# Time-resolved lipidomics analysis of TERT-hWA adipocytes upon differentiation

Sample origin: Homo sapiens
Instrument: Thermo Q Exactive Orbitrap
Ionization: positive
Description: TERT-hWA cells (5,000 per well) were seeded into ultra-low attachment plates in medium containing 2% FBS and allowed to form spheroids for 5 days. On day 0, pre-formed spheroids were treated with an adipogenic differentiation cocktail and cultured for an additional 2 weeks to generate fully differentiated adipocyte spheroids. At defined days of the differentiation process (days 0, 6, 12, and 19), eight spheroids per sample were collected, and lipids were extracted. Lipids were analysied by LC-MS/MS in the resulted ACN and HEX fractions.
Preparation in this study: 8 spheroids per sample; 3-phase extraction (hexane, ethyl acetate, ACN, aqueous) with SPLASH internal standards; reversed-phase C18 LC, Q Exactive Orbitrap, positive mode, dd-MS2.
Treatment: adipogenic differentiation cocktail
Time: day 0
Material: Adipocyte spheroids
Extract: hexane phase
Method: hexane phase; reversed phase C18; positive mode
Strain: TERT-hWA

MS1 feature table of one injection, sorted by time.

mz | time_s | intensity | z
400.9039 | 1961 | 1.0e5 | -
468.8914 | 1961 | 9.9e4 | -
1011.7847 | 1961 | 9.8e4 | -
1058.7771 | 1961 | 9.5e4 | -
604.8672 | 1961 | 9.0e4 | -
1084.7824 | 1961 | 8.9e4 | -
1118.7787 | 1961 | 7.6e4 | -
983.3072 | 1961 | 6.9e4 | -
276.1921 | 1963 | 1.3e5 | -
1126.7637 | 1963 | 6.0e4 | -
917.7911 | 1963 | 4.9e4 | -
1184.7328 | 1963 | 4.7e4 | -
252.1446 | 1966 | 7.3e4 | -
285.0489 | 1966 | 3.0e4 | -
314.0980 | 1969 | 4.4e4 | -
578.8458 | 1971 | 6.4e4 | -
646.8332 | 1971 | 5.4e4 | -
714.8205 | 1971 | 4.8e4 | -
782.8099 | 1971 | 4.7e4 | -
850.7975 | 1971 | 3.7e4 | -
580.8412 | 1971 | 2.3e4 | -
648.8286 | 1971 | 2.3e4 | -
613.8849 | 1971 | 2.0e4 | -
442.8707 | 1974 | 9.9e4 | -
306.8953 | 1974 | 9.5e4 | -
510.8584 | 1974 | 8.1e4 | -
374.8829 | 1974 | 7.1e4 | -
308.8908 | 1974 | 3.6e4 | -
444.8659 | 1974 | 3.3e4 | -
512.8534 | 1974 | 3.1e4 | -
376.8783 | 1974 | 2.7e4 | -
720.7778 | 1974 | 1.8e4 | -
478.9054 | 1974 | 1.7e4 | -
507.8615 | 1974 | 1.5e4 | -
273.9460 | 1974 | 1.5e4 | -
520.8333 | 1977 | 3.6e4 | -
822.8002 | 1977 | 2.5e4 | -
754.8137 | 1977 | 2.4e4 | -
656.8083 | 1977 | 2.3e4 | -
698.7937 | 1977 | 2.2e4 | -
850.7535 | 1977 | 2.2e4 | -
696.8479 | 1977 | 2.1e4 | -
764.8349 | 1977 | 2.1e4 | -
652.7899 | 1977 | 2.1e4 | -
439.8735 | 1977 | 2.0e4 | -
918.7402 | 1977 | 2.0e4 | -
437.8753 | 1977 | 1.8e4 | -
890.7882 | 1977 | 1.7e4 | -
371.8857 | 1977 | 1.7e4 | -
834.7656 | 1977 | 1.7e4 | -
832.8226 | 1977 | 1.5e4 | -
644.8340 | 1977 | 1.4e4 | -
341.9341 | 1977 | 1.4e4 | -
575.8490 | 1977 | 1.3e4 | -
610.1860 | 1977 | 1.0e4 | -
550.8523 | 1980 | 4.2e4 | -
714.7783 | 1980 | 4.0e4 | -
618.8398 | 1980 | 3.6e4 | -
628.8606 | 1980 | 3.4e4 | -
782.7654 | 1980 | 2.9e4 | -
686.8269 | 1980 | 2.6e4 | -
266.1017 | 1980 | 2.4e4 | -
584.8028 | 1980 | 2.4e4 | -
516.8153 | 1980 | 2.4e4 | -
303.8980 | 1980 | 2.2e4 | -
576.8461 | 1980 | 2.0e4 | -
274.9427 | 1980 | 1.6e4 | -
594.7776 | 1980 | 1.3e4 | -
828.7562 | 1980 | 1.1e4 | -
267.2325 | 1980 | 9.1e3 | -
510.8162 | 1982 | 8.4e4 | -
578.8041 | 1982 | 5.9e4 | -
646.7920 | 1982 | 4.8e4 | -
482.8654 | 1982 | 4.6e4 | -
562.8193 | 1982 | 3.1e4 | -
380.8396 | 1982 | 3.1e4 | -
448.8273 | 1982 | 2.9e4 | -
630.8067 | 1982 | 2.3e4 | -
312.8520 | 1982 | 2.3e4 | -
692.7823 | 1982 | 1.6e4 | -
377.8415 | 1982 | 1.3e4 | -
398.8916 | 1982 | 1.3e4 | -
453.8622 | 1982 | 9.9e3 | -
770.7931 | 1985 | 2.1e4 | -
390.8142 | 1985 | 2.0e4 | -
652.7491 | 1985 | 1.9e4 | -
760.7700 | 1985 | 1.5e4 | -
720.7367 | 1985 | 1.5e4 | -
838.7798 | 1985 | 1.5e4 | -
636.7633 | 1985 | 1.3e4 | -
454.7839 | 1985 | 1.2e4 | -
606.8669 | 1985 | 1.1e4 | -
472.8368 | 1985 | 1.0e4 | -
718.7782 | 1985 | 1.0e4 | -
346.8896 | 1988 | 6.2e4 | 1
414.8778 | 1988 | 5.4e4 | 1
584.7612 | 1988 | 2.3e4 | -
488.8205 | 1988 | 2.2e4 | -
386.7960 | 1988 | 1.6e4 | -
458.8021 | 1988 | 1.5e4 | -
650.7908 | 1988 | 1.3e4 | -
312.1661 | 1988 | 1.3e4 | -
776.7506 | 1988 | 1.2e4 | -
522.7720 | 1988 | 1.2e4 | -
404.8487 | 1988 | 1.1e4 | -
314.8474 | 1988 | 1.0e4 | -
445.8302 | 1988 | 9.7e3 | -
590.7594 | 1988 | 9.7e3 | -
376.8355 | 1988 | 9.2e3 | -
442.7780 | 1988 | 8.5e3 | -
766.7243 | 1988 | 8.2e3 | -
278.9017 | 1991 | 6.7e4 | 1
352.8460 | 1991 | 4.4e4 | -
420.8346 | 1991 | 3.0e4 | -
538.8790 | 1991 | 1.5e4 | -
646.7313 | 1991 | 1.4e4 | -
270.9718 | 1993 | 2.6e4 | -
470.8918 | 1993 | 1.6e4 | -
612.8227 | 1993 | 1.3e4 | -
656.7475 | 1993 | 1.1e4 | -
309.8546 | 1993 | 1.0e4 | -
574.7323 | 1993 | 9.1e3 | -
544.8348 | 1996 | 1.5e4 | -
285.8912 | 1996 | 1.2e4 | -
714.7192 | 1996 | 1.0e4 | -
330.8636 | 1999 | 3.2e4 | -
251.9407 | 1999 | 1.0e4 | -
283.8675 | 1999 | 1.0e4 | -
686.7656 | 1999 | 7.5e3 | -
258.9302 | 2002 | 1.6e4 | -
652.6879 | 2002 | 1.0e4 | -
618.7763 | 2002 | 1.0e4 | -
282.1920 | 2002 | 9.1e3 | -
476.8490 | 2004 | 1.6e4 | -
334.9157 | 2004 | 1.5e4 | -
482.8038 | 2004 | 1.3e4 | -
408.8607 | 2004 | 1.2e4 | -
442.8837 | 2004 | 9.2e3 | -
472.7955 | 2007 | 1.4e4 | -
404.8080 | 2007 | 1.1e4 | -
660.6842 | 2007 | 1.1e4 | -
280.1759 | 2007 | 9.4e3 | -
640.7125 | 2007 | 8.6e3 | -
302.1605 | 2007 | 8.5e3 | -
436.8550 | 2007 | 7.8e3 | -
402.9035 | 2010 | 2.0e4 | -
280.8989 | 2010 | 1.0e4 | -
381.8996 | 2010 | 9.5e3 | -
416.9077 | 2012 | 1.4e4 | -
624.7328 | 2012 | 9.9e3 | -
372.2390 | 2012 | 7.9e3 | -
498.7832 | 2015 | 1.4e4 | -
342.9635 | 2015 | 1.1e4 | -
720.6737 | 2015 | 7.3e3 | -
702.7446 | 2018 | 9.2e3 | -
540.7346 | 2021 | 3.0e4 | -
726.6315 | 2021 | 1.3e4 | -
638.7025 | 2021 | 1.2e4 | -
255.9448 | 2021 | 1.0e4 | -
253.1206 | 2021 | 8.3e3 | -
525.8648 | 2023 | 1.8e4 | -
379.9377 | 2026 | 1.6e4 | -
556.7080 | 2026 | 1.0e4 | -
316.0027 | 2026 | 9.6e3 | -
386.2546 | 2026 | 8.6e3 | -
446.7660 | 2029 | 1.2e4 | -
376.8213 | 2029 | 1.1e4 | -
260.0019 | 2029 | 1.1e4 | -
396.8698 | 2029 | 1.1e4 | -
428.7787 | 2029 | 1.0e4 | -
514.7557 | 2029 | 1.0e4 | -
274.2384 | 2029 | 9.9e3 | -
455.8023 | 2029 | 9.3e3 | -
622.7387 | 2031 | 1.5e4 | -
634.7576 | 2031 | 1.2e4 | -
338.2544 | 2031 | 1.1e4 | -
526.7667 | 2031 | 1.0e4 | -
380.2654 | 2031 | 1.0e4 | -
325.8971 | 2031 | 9.3e3 | -
704.6489 | 2034 | 1.2e4 | -
650.7312 | 2034 | 8.0e3 | -
566.7708 | 2037 | 1.7e4 | -
282.9057 | 2037 | 1.4e4 | -
292.9428 | 2037 | 1.4e4 | -
433.8202 | 2037 | 1.1e4 | -
438.3802 | 2037 | 9.9e3 | -
362.2546 | 2037 | 9.7e3 | -
354.9366 | 2037 | 9.4e3 | -
439.8301 | 2039 | 1.4e4 | -
428.7970 | 2039 | 1.2e4 | -
356.8494 | 2039 | 1.2e4 | -
511.7801 | 2039 | 8.9e3 | -
374.2185 | 2039 | 8.4e3 | -
453.8010 | 2042 | 1.1e4 | -
582.7433 | 2042 | 1.1e4 | -
414.7760 | 2042 | 1.1e4 | -
315.2731 | 2042 | 1.1e4 | -
688.6826 | 2042 | 9.9e3 | -
307.2474 | 2042 | 9.5e3 | -
516.6990 | 2042 | 9.1e3 | -
